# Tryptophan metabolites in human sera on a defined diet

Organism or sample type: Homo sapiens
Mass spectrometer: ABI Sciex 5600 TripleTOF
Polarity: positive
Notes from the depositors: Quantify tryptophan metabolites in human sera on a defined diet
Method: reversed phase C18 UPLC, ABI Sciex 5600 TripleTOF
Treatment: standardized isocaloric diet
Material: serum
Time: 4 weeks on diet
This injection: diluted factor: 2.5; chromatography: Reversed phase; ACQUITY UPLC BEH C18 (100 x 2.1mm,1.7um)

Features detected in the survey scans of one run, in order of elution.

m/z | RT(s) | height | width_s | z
126.977 | 170 | 3.6e2 | 16 | -
351.348 | 170 | 3.6e2 | 16 | -
127.086 | 170 | 3.1e2 | 14 | -
110.069 | 170 | 3.1e2 | 18 | -
219.198 | 170 | 3.0e2 | 92 | -
170.098 | 170 | 2.8e2 | 16 | -
205.108 | 170 | 2.6e2 | 21 | -
114.101 | 170 | 2.5e2 | 11 | -
161.027 | 170 | 2.4e2 | 12 | -
145.968 | 170 | 2.2e2 | 39 | -
109.037 | 170 | 1.9e2 | 14 | -
156.117 | 170 | 1.8e2 | 16 | -
107.959 | 170 | 1.8e2 | 30 | -
145.083 | 170 | 1.6e2 | 18 | -
190.126 | 170 | 1.6e2 | 16 | -
270.309 | 170 | 1.5e2 | 16 | -
221.139 | 170 | 1.4e2 | 18 | -
147.128 | 170 | 1.3e2 | 16 | -
85.035 | 170 | 1.3e2 | 12 | -
116.081 | 170 | 1.2e2 | 23 | -
239.116 | 170 | 1.1e2 | 25 | -
141.107 | 170 | 1.1e2 | 14 | -
140.001 | 170 | 1.1e2 | 34 | -
369.398 | 170 | 1.0e2 | 34 | -
358.245 | 170 | 1.0e2 | 18 | -
185.182 | 170 | 9.9e1 | 14 | -
113.044 | 170 | 9.7e1 | 71 | -
175.138 | 170 | 9.6e1 | 18 | -
86.067 | 170 | 9.6e1 | 85 | -
163.094 | 170 | 9.3e1 | 28 | -
105.043 | 170 | 8.4e1 | 23 | -
109.073 | 170 | 5.7e1 | 12 | -
149.106 | 173 | 2.4e2 | 39 | -
85.948 | 173 | 5.6e1 | 32 | -
107.095 | 173 | 4.4e1 | 18 | -
114.981 | 175 | 4.7e2 | 41 | -
241.279 | 175 | 4.2e2 | 11 | -
202.972 | 175 | 3.9e2 | 18 | -
124.051 | 175 | 3.8e2 | 9 | -
128.962 | 175 | 3.6e2 | 25 | -
